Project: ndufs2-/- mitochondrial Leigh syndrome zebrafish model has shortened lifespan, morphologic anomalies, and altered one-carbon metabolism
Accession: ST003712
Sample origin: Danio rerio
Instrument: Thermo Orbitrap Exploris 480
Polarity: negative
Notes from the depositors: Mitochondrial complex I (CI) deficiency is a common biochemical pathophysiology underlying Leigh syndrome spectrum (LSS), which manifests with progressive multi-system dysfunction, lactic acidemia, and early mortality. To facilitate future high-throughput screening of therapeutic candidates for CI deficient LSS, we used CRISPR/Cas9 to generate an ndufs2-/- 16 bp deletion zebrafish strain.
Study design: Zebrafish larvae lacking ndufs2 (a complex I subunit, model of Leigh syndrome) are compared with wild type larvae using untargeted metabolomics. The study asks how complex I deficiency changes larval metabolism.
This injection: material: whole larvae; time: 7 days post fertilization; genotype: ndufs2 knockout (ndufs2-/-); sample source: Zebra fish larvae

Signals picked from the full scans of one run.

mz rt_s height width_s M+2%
129.054 99 2.2e6 7 -
330.204 99 2.0e6 6 -
228.161 99 1.9e6 4 -
187.134 99 1.8e6 7 -
157.087 99 1.7e6 7 -
465.146 99 1.6e6 4 -
204.124 99 1.5e6 4 -
183.103 99 1.4e6 6 -
343.213 99 1.3e6 9 -
149.061 99 1.1e6 4 -
185.082 99 9.9e5 11 -
446.201 99 9.3e5 4 -
155.035 99 8.4e5 4 -
162.023 99 7.7e5 9 -
507.261 99 4.9e5 6 -
155.108 99 4.9e5 9 -
217.108 99 4.3e5 13 -
214.145 101 5.5e5 4 -
384.185 101 4.8e5 6 -
519.261 101 3.4e5 11 -
554.347 102 6.9e5 30 -
228.034 102 2.9e5 9 -
272.060 102 2.9e5 9 -
284.089 102 2.6e5 11 -
538.335 102 2.0e5 6 -
329.198 102 1.9e5 10 -
582.379 102 1.9e5 16 -
135.045 104 1.9e6 14 -
277.060 104 1.1e6 11 -
206.083 104 4.8e5 11 -
279.057 104 3.8e5 13 -
282.081 104 3.6e5 14 -
373.279 104 2.8e5 31 -
159.067 105 5.8e5 17 -
99.009 108 3.7e5 6 -
565.363 108 1.8e5 11 -
285.271 109 2.4e5 14 -
124.041 112 1.9e5 79 -
516.919 117 1.6e5 26 -
458.895 122 2.2e5 30 -
219.067 122 2.0e5 10 -
492.856 124 1.6e5 37 -
482.958 124 1.6e5 31 -
484.955 125 1.6e5 33 -
456.898 125 1.6e5 64 -
822.550 127 2.0e5 97 -
823.563 131 3.2e5 46 -
866.583 131 1.6e5 84 -
821.576 134 3.6e5 23 -
99.009 135 4.0e5 27 -
255.088 135 2.6e5 13 -
162.903 137 1.5e5 16 -
125.036 138 1.7e5 27 -
127.004 138 1.6e5 76 -
114.020 138 1.6e5 57 -
139.004 139 1.5e5 44 -
133.992 141 1.6e5 13 -
98.967 145 3.1e5 60 -
398.129 145 2.4e5 14 -
87.045 145 2.0e5 64 -
766.541 147 1.1e6 107 -
716.525 147 8.7e5 33 -
748.531 147 6.3e5 64 -
806.499 147 4.8e5 39 -
760.515 147 4.7e5 26 -
810.531 147 4.4e5 56 -
804.577 147 3.5e5 47 -
875.594 147 3.5e5 47 -
776.525 147 3.3e5 39 -
808.515 147 3.1e5 34 -
171.012 147 3.1e5 30 -
722.515 147 3.1e5 40 -
127.052 147 2.5e5 40 -
745.524 147 2.3e5 37 -
271.229 147 2.0e5 175 -
814.517 147 2.0e5 50 -
878.499 147 2.0e5 33 -
126.905 147 1.9e5 112 -
793.537 147 1.8e5 33 -
861.552 147 1.6e5 30 -
760.530 147 1.6e5 31 -
84.724 147 1.4e5 50 -
883.536 148 1.3e6 37 -
764.525 148 1.0e6 44 -
788.546 148 9.7e5 34 -
820.573 148 9.5e5 39 32
840.533 148 8.4e5 46 25
774.546 148 7.9e5 79 -
909.551 148 6.7e5 34 17
803.585 148 5.7e5 26 -
738.510 148 4.9e5 24 -
866.557 148 3.8e5 41 -
881.520 148 3.3e5 39 -
87.838 148 3.3e5 26 -
786.530 148 3.0e5 10 -
92.726 148 2.5e5 39 -
686.514 148 2.5e5 34 -
748.521 148 2.4e5 59 -
825.578 148 2.3e5 46 -
740.526 148 2.2e5 67 -
737.497 148 2.0e5 50 -
858.523 148 2.0e5 30 -
818.573 148 1.8e5 60 -
273.066 148 1.8e5 27 -
833.583 148 1.5e5 59 -
714.510 150 3.1e5 40 -
800.566 150 3.0e5 24 -
745.560 150 2.3e5 96 -
791.565 150 1.8e5 73 -
699.499 150 1.6e5 33 -
747.531 150 1.5e5 59 -
96.970 151 9.5e5 77 -
827.594 151 3.6e5 23 -
221.082 151 1.5e5 112 -
166.051 152 6.2e5 30 -
182.989 152 3.4e5 145 -
797.549 154 3.6e5 34 -
88.004 154 3.0e5 164 -
868.564 154 2.0e5 24 -
184.098 155 2.3e5 124 -
208.065 157 1.2e6 49 -
836.537 157 8.7e5 39 -
767.544 157 6.0e5 40 -
744.520 157 5.6e5 59 -
857.520 157 4.5e5 40 -
99.009 157 3.6e5 14 -
742.541 157 3.6e5 39 -
862.563 157 2.9e5 74 -
240.994 157 2.7e5 54 -
793.561 157 2.5e5 17 -
811.534 157 2.5e5 60 -
840.578 157 2.4e5 44 -
887.568 157 2.4e5 20 -
769.560 157 2.4e5 42 -
867.561 157 2.1e5 43 -
787.563 157 2.0e5 122 -
793.581 157 2.0e5 44 -
673.483 157 1.9e5 49 -
882.523 157 1.9e5 41 -
855.505 157 1.9e5 53 -
721.502 157 1.8e5 41 -
805.582 157 1.7e5 56 -
777.529 157 1.7e5 60 -
845.613 157 1.5e5 16 -
474.265 157 1.5e5 17 -
848.547 157 1.5e5 19 -
116.935 158 7.9e5 29 -
171.030 158 3.3e5 169 -
747.500 158 2.7e5 51 -
133.015 158 2.6e5 103 -
187.062 158 2.6e5 117 -
242.050 158 2.6e5 41 -
130.932 158 2.5e5 21 -
132.075 158 1.7e5 67 -
173.057 158 1.7e5 86 -
150.002 158 1.7e5 69 -
205.109 158 1.5e5 62 -
460.764 160 3.3e5 63 -
530.830 160 1.9e5 24 -
842.594 160 1.8e5 43 -
141.020 160 1.6e5 107 -
149.906 161 1.8e5 32 -
250.076 161 1.7e5 43 -
784.551 161 1.5e5 41 -
113.025 162 2.9e5 170 -
110.940 162 1.6e5 99 -
238.997 164 7.7e5 54 -
719.467 164 2.7e5 34 -
145.087 164 2.1e5 33 -
724.990 164 1.6e5 21 -
174.955 164 1.6e5 89 -
160.044 165 4.9e5 90 -
206.050 165 2.6e5 41 -
227.129 165 2.5e5 36 -
170.083 165 2.1e5 57 -
91.030 165 1.6e5 180 -
231.088 167 1.6e5 113 -
185.010 171 1.9e6 77 -
228.034 171 3.0e5 41 -
792.534 171 2.8e5 90 -
285.272 171 2.3e5 142 -
777.566 171 2.1e5 72 -
725.998 171 1.9e5 84 -
215.141 171 1.6e5 69 -
233.097 171 1.6e5 53 -
793.550 171 1.5e5 44 -
111.020 172 2.1e6 37 -
173.082 172 1.8e6 80 -
175.062 172 1.2e6 14 -
99.009 172 3.9e5 14 -
178.074 172 2.0e5 67 -
96.009 172 1.8e5 212 -
878.500 172 1.7e5 32 -
169.099 174 5.4e5 106 -
215.093 174 2.2e5 113 -
461.266 174 1.8e5 43 -
165.056 175 5.6e5 69 -
154.948 175 4.3e5 83 -
725.497 175 2.4e5 23 -
245.104 175 1.5e5 80 -
166.055 177 5.8e5 132 -
236.097 177 5.7e5 97 -
194.050 177 4.8e5 66 -
311.072 177 2.2e5 90 -
863.567 177 2.1e5 42 -
252.074 177 2.1e5 92 -
174.086 177 1.9e5 76 -
760.531 177 1.5e5 39 -
192.067 178 2.0e5 106 -
547.296 178 1.5e5 39 -
169.051 178 1.5e5 94 -
136.943 180 6.9e5 96 -
200.051 180 4.2e5 42 -
213.077 180 2.0e5 79 -
154.088 180 1.7e5 112 -
170.997 180 1.7e5 96 -
94.981 181 2.0e6 62 -
137.941 181 1.6e6 96 -
241.073 181 3.2e5 83 -
139.938 181 2.4e5 96 -
115.042 181 1.9e5 14 -
231.975 182 2.8e5 20 -
189.114 184 2.3e5 57 -
849.580 184 2.0e5 29 -
102.010 185 2.7e5 133 -
241.076 185 1.7e5 17 -
326.271 185 1.5e5 86 -
238.109 185 1.5e5 77 -
127.040 187 7.9e5 11 -
270.074 187 3.4e5 59 -
138.020 187 2.6e5 112 -
106.987 187 1.7e5 133 -
205.084 188 3.0e5 37 -
83.051 188 2.0e5 9 -
524.259 188 1.6e5 99 -
173.958 190 2.3e5 83 -
216.016 190 2.0e5 97 -
229.109 190 1.5e5 32 -
181.055 190 1.5e5 37 -
173.046 191 6.6e5 49 -
135.013 191 5.2e5 36 -
201.077 191 2.8e5 82 -
236.094 191 1.5e5 37 -
126.936 192 5.2e5 29 -
99.009 192 3.7e5 11 -
287.089 192 3.3e5 52 -
184.062 192 1.9e5 46 -
829.610 194 4.2e5 60 -
128.933 194 3.4e5 30 -
253.087 194 3.4e5 97 -
168.003 194 2.2e5 112 -
356.086 194 2.2e5 46 -
186.013 194 1.7e5 56 -
263.045 195 2.2e6 57 30
311.169 195 1.8e6 96 -
293.177 195 1.6e6 123 -
198.054 195 1.3e6 40 -
795.553 195 1.1e6 19 31
339.201 195 7.9e5 95 -
796.547 195 7.3e5 9 -
309.172 195 6.9e5 127 -
326.189 195 6.7e5 93 -
744.557 195 5.4e5 20 -
523.256 195 5.2e5 104 -
599.322 195 4.4e5 40 -
278.090 195 4.3e5 50 -
933.575 195 3.9e5 43 -
761.584 195 3.9e5 96 -
789.550 195 3.8e5 17 -
792.578 195 3.7e5 90 -
269.177 195 3.7e5 17 -
768.557 195 3.4e5 29 -
776.563 195 3.3e5 89 -
717.529 195 3.3e5 22 -
892.610 195 3.2e5 9 -
492.875 195 3.1e5 90 -
246.058 195 3.1e5 86 -
790.562 195 3.1e5 87 90
494.872 195 3.0e5 103 -
750.547 195 3.0e5 16 -
460.911 195 2.9e5 49 -
199.062 195 2.6e5 53 -
700.530 195 2.5e5 73 -
103.015 195 2.3e5 83 -
508.888 195 2.3e5 80 -
217.031 195 2.3e5 42 -
249.079 195 2.3e5 21 -
761.519 195 2.1e5 44 -
866.595 195 1.9e5 26 -
510.885 195 1.9e5 102 -
725.497 195 1.9e5 52 -
847.629 195 1.9e5 147 -
462.908 195 1.8e5 74 -
812.547 195 1.8e5 69 -
89.065 195 1.7e5 129 -
528.833 195 1.7e5 109 -
863.567 195 1.7e5 43 -
842.594 195 1.7e5 33 -
474.927 195 1.6e5 97 -
498.866 195 1.5e5 36 -
859.559 195 1.5e5 34 -
90.955 195 1.5e5 10 -
162.078 197 1.9e6 42 -
172.958 197 1.9e6 100 -
227.068 197 1.7e6 59 -
297.154 197 7.3e5 92 -
238.076 197 6.2e5 83 -
208.073 197 4.3e5 100 -
293.180 197 2.6e5 80 -
339.099 197 2.1e5 64 -
220.066 197 1.9e5 89 -
193.051 197 1.7e5 9 -
136.949 197 1.5e5 39 -
155.002 198 2.2e6 107 -
96.960 198 1.6e5 23 -
152.011 200 1.5e5 30 -
261.135 201 5.0e5 23 -
227.093 201 4.8e5 14 -
277.185 201 3.7e5 90 -
291.201 201 3.4e5 96 -
112.016 201 2.3e5 87 -
175.098 201 2.2e5 47 -
97.066 201 1.7e5 54 -
144.067 201 1.5e5 52 -
116.929 203 7.8e5 100 -
431.230 203 1.7e5 16 -
472.930 203 1.4e5 57 -
885.574 204 1.8e5 89 -
298.157 204 1.7e5 52 -
271.192 204 1.5e5 17 -
183.103 204 1.4e5 20 -
161.082 205 6.5e5 59 -
143.035 205 4.5e5 14 -
234.064 205 2.7e5 34 -
267.144 205 1.6e5 82 -
149.993 207 3.0e5 103 -
135.971 207 2.0e5 70 -
139.004 207 1.6e5 14 -
160.106 207 1.4e5 30 -
192.998 208 4.7e5 66 -
232.925 208 2.9e5 47 -
144.042 210 1.5e5 46 -
159.103 211 1.1e6 47 -
184.002 211 5.4e5 92 -
99.009 211 5.4e5 16 -
171.067 211 5.2e5 104 -
113.061 211 1.9e5 20 -
278.087 211 1.6e5 132 -
159.067 213 7.5e5 27 -
236.106 213 3.9e5 116 -
130.958 213 2.7e5 95 -
880.610 213 1.6e5 24 -
272.030 213 1.6e5 26 -
157.051 214 1.3e6 19 -
221.155 214 3.2e5 99 -
241.120 214 2.5e5 99 -
211.098 214 2.1e5 83 -
257.079 214 2.0e5 54 -
257.240 214 1.8e5 136 -
274.057 214 1.5e5 96 -
245.140 214 1.5e5 30 -
165.020 215 1.2e6 103 -
149.995 215 4.3e5 157 -
315.182 215 4.1e5 40 -
158.912 215 2.7e5 104 -
160.912 215 2.4e5 84 -
127.004 215 2.1e5 29 -
294.984 217 5.4e5 44 -
193.088 217 3.8e5 82 -
430.010 217 2.9e5 17 -
300.992 217 1.6e5 36 -
231.996 217 1.6e5 82 -
279.010 218 1.4e6 36 -
210.014 218 7.9e5 62 -
129.008 218 6.7e5 79 -
229.039 218 4.4e5 26 -
116.026 218 3.3e5 237 -
236.060 218 1.8e5 44 -
185.082 220 1.4e6 14 -
887.590 220 1.4e6 44 -
229.156 220 2.7e5 82 -
87.045 220 2.5e5 16 -
308.188 220 2.4e5 60 -
257.177 220 2.3e5 14 -
889.597 220 2.1e5 90 -
138.988 220 1.9e5 89 -
156.002 220 1.6e5 90 -
832.610 220 1.6e5 39 -
270.102 221 5.8e5 116 -
173.102 221 4.5e5 116 -
130.015 221 3.5e5 89 -
213.016 221 2.4e5 96 -
226.997 221 2.0e5 63 -
167.072 221 1.6e5 142 -
247.119 221 1.5e5 61 -
99.009 223 6.0e5 13 -
330.204 223 4.9e5 17 -
223.002 223 2.3e5 27 -
125.025 223 2.0e5 53 -
100.004 223 1.7e5 125 -
